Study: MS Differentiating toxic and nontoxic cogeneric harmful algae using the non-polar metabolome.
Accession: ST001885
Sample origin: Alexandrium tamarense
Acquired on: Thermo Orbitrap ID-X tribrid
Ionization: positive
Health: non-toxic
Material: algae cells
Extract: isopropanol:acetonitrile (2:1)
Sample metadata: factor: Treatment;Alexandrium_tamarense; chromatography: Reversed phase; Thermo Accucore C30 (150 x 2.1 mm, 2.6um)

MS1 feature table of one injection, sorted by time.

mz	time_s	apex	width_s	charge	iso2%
959.653	427	6.2e5	3	1	-
647.559	427	6.2e5	3	-	-
760.645	427	5.9e5	4	1	-
980.771	427	5.8e5	3	1	-
1810.399	427	5.3e5	3	-	-
1017.694	427	4.9e5	3	1	-
936.766	428	1.6e6	6	-	-
642.603	428	1.6e6	3	1	-
1859.412	428	8.8e5	3	1	88
1096.833	428	6.7e5	3	1	-
904.761	428	4.9e5	4	-	-
1864.369	428	4.5e5	3	1	93
1568.249	428	4.5e5	3	-	-
884.704	428	3.4e5	4	-	-
920.771	428	3.4e6	4	1	-
993.694	428	3.2e6	3	1	30
950.723	428	3.0e6	3	1	23
1016.770	428	2.7e6	3	-	-
1341.079	428	1.7e6	3	1	35
878.745	428	1.6e6	3	1	23
864.708	428	1.5e6	3	-	-
886.750	428	1.2e6	3	1	-
994.786	428	1.1e6	3	1	-
932.735	428	8.9e5	3	-	-
977.742	428	7.9e5	6	-	-
976.739	428	7.8e5	7	-	-
982.786	428	7.6e5	6	-	-
901.710	428	7.0e5	3	-	-
1082.817	428	6.7e5	3	1	-
1001.743	428	6.4e5	3	-	-
565.603	428	6.1e5	3	-	-
1000.739	428	5.6e5	4	-	-
652.708	428	5.6e5	3	-	-
1909.428	428	5.2e5	3	1	-
835.722	428	5.2e5	8	-	-
666.723	428	5.2e5	3	-	-
892.739	428	5.2e5	3	-	-
1758.368	428	5.1e5	4	1	-
930.719	428	4.5e5	2	-	-
854.745	428	4.3e5	3	-	-
892.760	428	4.2e5	5	-	-
1442.091	428	3.8e5	3	-	-
1781.366	429	8.6e5	3	1	85
1032.880	429	5.8e5	4	-	-
1807.381	429	5.2e5	4	1	-
843.639	429	5.1e5	4	-	-
866.715	429	4.4e5	4	-	-
1442.422	429	3.9e5	3	-	-
1096.852	429	1.3e6	4	1	-
824.677	429	1.2e6	4	1	30
1832.385	429	8.0e5	3	1	60
748.645	429	6.1e5	4	-	-
1857.396	429	4.0e5	3	-	-
1729.334	430	1.7e6	3	1	94
936.765	430	1.5e6	3	1	-
948.786	430	9.9e5	5	1	-
1708.274	430	9.6e5	3	1	93
834.719	430	8.8e5	7	-	-
1018.864	430	7.8e5	4	1	-
1679.319	430	7.0e5	3	1	-
1734.290	430	6.8e5	3	1	107
942.755	430	6.8e5	4	1	-
1685.278	430	5.2e5	2	-	-
922.776	430	5.1e5	4	-	-
1299.032	430	4.9e5	4	1	-
569.456	430	4.6e5	3	-	-
904.797	430	3.8e5	8	-	-
1786.321	430	3.5e5	4	-	-
856.740	430	3.3e5	4	-	-
1788.329	430	3.3e5	7	-	-
848.677	430	3.3e6	4	1	15
1703.319	430	2.5e6	3	1	78
798.661	430	1.6e6	4	1	-
884.734	430	1.2e6	6	-	-
787.664	430	1.1e6	4	-	-
945.610	430	1.1e6	4	1	-
902.723	430	1.1e6	4	1	-
942.776	430	8.6e5	2	1	-
982.750	430	8.4e5	4	1	-
882.755	430	6.4e5	4	1	-
933.619	430	5.2e5	4	1	-
1006.843	430	5.2e5	4	-	-
1755.350	430	5.0e5	2	1	110
907.621	430	4.2e5	3	-	-
837.738	430	3.5e5	4	-	-
954.776	431	8.7e5	6	1	-
881.606	431	7.8e5	4	1	-
782.666	431	5.2e5	4	1	-
928.760	431	1.2e6	6	1	-
862.749	431	1.2e6	5	1	-
888.765	431	8.2e5	3	1	-
1457.110	431	8.0e5	3	-	-
436.342	431	6.3e5	5	1	-
1456.106	431	5.3e5	3	-	-
838.750	431	4.7e5	6	-	-
814.683	431	4.4e5	3	-	-
718.635	431	3.8e5	3	-	-
920.734	431	3.4e5	3	-	-
1034.817	432	2.0e6	4	1	35
867.705	432	5.1e5	3	1	-
